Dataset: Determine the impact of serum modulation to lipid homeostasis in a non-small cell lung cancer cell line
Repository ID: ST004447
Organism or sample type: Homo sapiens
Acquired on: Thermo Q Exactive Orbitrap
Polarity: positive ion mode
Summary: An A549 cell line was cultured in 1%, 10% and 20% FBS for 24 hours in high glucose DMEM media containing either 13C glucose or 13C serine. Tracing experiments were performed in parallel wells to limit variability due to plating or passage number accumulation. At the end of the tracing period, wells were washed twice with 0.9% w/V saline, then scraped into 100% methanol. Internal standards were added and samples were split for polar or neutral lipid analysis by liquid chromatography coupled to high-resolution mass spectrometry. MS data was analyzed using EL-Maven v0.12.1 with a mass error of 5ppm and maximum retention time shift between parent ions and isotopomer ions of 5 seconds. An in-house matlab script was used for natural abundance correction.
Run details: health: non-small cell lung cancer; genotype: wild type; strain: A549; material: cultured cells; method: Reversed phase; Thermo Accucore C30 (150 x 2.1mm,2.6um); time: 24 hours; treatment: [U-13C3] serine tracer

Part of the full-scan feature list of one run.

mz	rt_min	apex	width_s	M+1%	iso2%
326.128	0.05	2.8e5	16	-	-
389.250	0.05	9.9e4	5	-	-
261.087	0.13	1.3e5	53	-	-
297.082	0.14	1.4e5	42	-	-
271.169	0.16	8.7e4	42	-	-
590.228	0.51	3.2e5	2	-	-
319.284	0.51	8.8e4	128	-	-
645.272	1.17	1.2e5	2	-	-
596.327	1.67	1.9e5	14	30	-
642.323	1.67	1.6e5	20	21	-
622.306	1.68	4.8e5	17	28	4
525.273	1.68	1.2e5	15	-	-
818.427	1.68	9.4e4	12	25	-
324.201	1.69	1.3e5	45	-	-
382.279	1.71	1.4e5	14	-	-
440.321	1.72	2.9e5	22	19	-
367.268	1.72	9.1e4	15	-	-
442.337	1.73	3.7e5	17	20	-
498.363	1.73	3.0e5	13	26	-
500.379	1.75	5.5e5	10	23	-
556.405	1.75	2.6e5	12	27	-
379.238	1.78	9.5e4	27	-	-
630.328	1.78	9.2e4	17	-	-
484.348	1.79	1.3e5	23	27	31
554.176	1.79	1.3e5	28	-	-
572.398	1.79	1.0e5	19	-	-
542.390	1.79	8.9e4	22	-	-
343.295	1.79	8.8e4	23	-	-
616.463	1.80	6.6e5	13	34	7
614.447	1.80	2.6e5	12	26	-
672.488	1.80	1.7e5	13	36	-
528.374	1.80	1.3e5	21	29	-
594.160	1.81	1.2e5	13	35	-
338.341	1.82	9.5e4	23	-	-
733.549	1.84	1.3e5	18	-	-
730.530	1.84	1.2e5	16	40	-
283.069	1.85	1.2e5	25	-	-
674.504	1.86	4.6e5	15	38	8
399.250	1.86	9.5e4	25	-	-
732.546	1.87	3.5e5	19	-	-
338.253	1.87	2.1e5	23	-	-
341.108	1.87	1.5e5	27	-	-
470.368	1.87	1.0e5	24	-	-
396.295	1.88	2.6e5	25	19	-
297.082	1.88	1.6e5	29	-	-
299.061	1.88	1.4e5	31	-	-
355.069	1.88	1.1e5	29	-	-
389.111	1.88	1.1e5	29	-	-
646.473	1.88	1.0e5	20	-	-
223.063	1.89	1.9e5	26	-	-
602.447	1.89	1.2e5	22	-	-
791.591	1.91	1.1e5	20	-	-
616.427	1.91	8.8e4	19	-	-
271.169	1.92	1.1e5	30	-	-
371.101	1.93	2.1e5	28	-	-
267.171	1.93	1.3e5	31	-	-
514.395	1.93	1.2e5	25	-	-
690.499	1.93	9.9e4	20	35	-
480.157	1.93	8.8e4	26	-	-
790.588	1.94	2.4e5	20	-	-
848.630	1.94	1.2e5	25	53	-
225.043	1.94	9.5e4	25	-	-
426.342	1.98	8.6e4	25	-	-
454.337	2.00	1.3e5	28	-	-
491.374	2.04	8.8e4	23	-	-
383.116	2.07	1.1e5	14	-	-
298.096	2.07	1.0e5	12	-	-
243.183	2.07	9.3e4	9	-	-
411.093	2.09	1.3e5	24	-	-
398.150	2.10	1.6e5	24	-	-
267.145	2.10	1.2e5	13	-	-
269.138	2.10	9.4e4	6	-	-
233.157	2.12	1.9e5	23	-	-
241.154	2.12	9.3e4	12	-	-
335.109	2.12	8.5e4	8	-	-
242.099	2.13	2.7e5	18	-	-
313.125	2.14	1.4e5	16	-	-
281.106	2.14	1.2e5	11	-	-
261.011	2.14	1.0e5	14	-	-
203.052	2.15	3.1e5	21	-	-
239.127	2.15	1.7e5	8	-	-
661.245	2.15	9.7e4	8	-	-
226.045	2.15	9.0e4	12	-	-
205.068	2.16	2.6e5	22	-	-
271.114	2.16	2.4e5	26	-	-
261.130	2.16	1.6e5	14	-	-
389.250	2.16	1.3e5	13	-	-
220.118	2.17	4.8e5	23	-	-
281.099	2.17	2.8e5	18	-	-
645.272	2.17	2.5e5	25	-	-
425.178	2.17	2.0e5	20	-	-
441.172	2.17	1.0e5	9	-	-
387.235	2.17	9.7e4	10	-	-
283.115	2.18	5.4e5	20	-	-
369.151	2.18	2.8e5	19	-	-
314.159	2.18	1.9e5	23	-	-
283.151	2.18	1.8e5	16	-	-
288.144	2.18	1.7e5	24	-	-
371.167	2.18	1.5e5	16	-	-
293.099	2.18	1.4e5	15	-	-
509.235	2.18	1.3e5	22	-	-
429.209	2.18	1.2e5	10	-	-
267.131	2.18	1.2e5	10	-	-
357.151	2.18	1.1e5	12	-	-
502.264	2.18	1.0e5	7	-	-
342.102	2.18	9.9e4	8	-	-
341.120	2.18	9.0e4	8	-	-
337.125	2.19	3.4e5	19	-	-
277.104	2.19	3.2e5	18	-	-
355.136	2.19	1.7e5	22	-	-
393.151	2.19	1.6e5	21	-	-
519.241	2.19	1.3e5	21	-	-
591.224	2.19	1.3e5	23	-	-
343.136	2.19	1.2e5	15	-	-
251.088	2.19	1.2e5	10	-	-
348.165	2.19	1.2e5	18	-	-
291.162	2.19	1.1e5	16	-	-
319.115	2.19	1.1e5	12	-	-
365.157	2.20	5.2e5	20	-	-
351.141	2.20	4.0e5	19	-	-
248.149	2.20	3.4e5	25	-	-
265.104	2.20	3.4e5	19	-	-
217.104	2.20	3.1e5	20	-	-
311.110	2.20	2.6e5	19	-	-
307.115	2.20	2.4e5	20	-	-
243.122	2.20	1.7e5	26	-	-
324.149	2.20	1.7e5	19	-	-
465.209	2.20	1.7e5	19	-	-
210.050	2.20	1.6e5	19	-	-
213.112	2.20	1.5e5	29	-	-
411.162	2.20	1.4e5	17	-	-
523.251	2.20	1.3e5	16	-	-
423.162	2.20	1.2e5	16	-	-
495.220	2.20	1.1e5	18	-	-
297.130	2.21	7.1e5	20	-	-
335.146	2.21	4.2e5	21	-	-
393.188	2.21	3.7e5	20	-	-
291.120	2.21	2.3e5	19	-	-
377.157	2.21	2.2e5	19	-	-
439.193	2.21	2.2e5	23	-	-
253.141	2.21	2.1e5	19	-	-
407.167	2.21	2.0e5	20	-	-
413.178	2.21	1.8e5	20	-	-
323.110	2.21	1.5e5	18	-	-
353.120	2.21	1.2e5	11	-	-
527.246	2.21	1.1e5	5	-	-
458.237	2.21	1.1e5	10	-	-
297.094	2.21	9.6e4	11	-	-
355.172	2.22	6.6e5	22	-	-
327.141	2.22	4.1e5	21	-	-
402.212	2.22	2.5e5	28	-	-
362.181	2.22	1.8e5	24	-	-
344.170	2.22	1.8e5	24	-	-
382.191	2.22	1.7e5	24	-	-
451.193	2.22	1.6e5	22	-	-
476.248	2.22	1.5e5	22	-	-
221.018	2.22	1.4e5	14	-	-
319.151	2.22	1.4e5	13	-	-
299.109	2.22	1.3e5	14	-	-
379.136	2.22	1.2e5	16	-	-
370.192	2.22	1.2e5	8	-	-
429.151	2.22	1.0e5	8	-	-
541.261	2.22	1.0e5	11	-	-
241.107	2.22	9.7e4	7	-	-
229.107	2.22	9.3e4	11	-	-
330.191	2.22	4.8e5	26	-	-
276.180	2.22	4.4e5	27	-	-
286.164	2.22	3.4e5	23	-	-
285.130	2.22	2.3e5	17	-	-
244.154	2.22	1.8e5	25	-	-
259.154	2.22	1.5e5	26	-	-
225.111	2.22	1.3e5	14	-	-
469.204	2.22	1.3e5	17	-	-
327.178	2.23	4.9e5	21	-	-
423.198	2.23	3.9e5	22	-	-
278.159	2.23	2.5e5	26	-	-
279.159	2.23	2.5e5	43	-	-
239.089	2.23	1.9e5	19	-	-
363.141	2.23	1.7e5	20	-	-
306.154	2.23	1.7e5	24	-	-
328.175	2.23	1.4e5	25	-	-
330.154	2.23	1.3e5	15	-	-
258.132	2.23	1.1e5	15	-	-
302.196	2.24	7.2e5	29	14	-
304.175	2.24	6.5e5	27	-	-
339.178	2.24	5.9e5	22	-	-
316.175	2.24	5.6e5	26	-	-
272.149	2.24	5.6e5	24	-	-
360.201	2.24	5.2e5	25	-	-
295.151	2.24	5.2e5	22	-	-
262.164	2.24	5.1e5	26	-	-
404.227	2.24	4.9e5	29	-	-
313.162	2.24	4.8e5	21	-	-
292.175	2.24	4.6e5	25	-	-
281.135	2.24	4.5e5	19	-	-
321.130	2.24	4.3e5	19	-	-
293.135	2.24	4.1e5	18	-	-
346.186	2.24	3.8e5	25	-	-
253.104	2.24	3.6e5	21	-	-
306.191	2.24	3.6e5	29	-	-
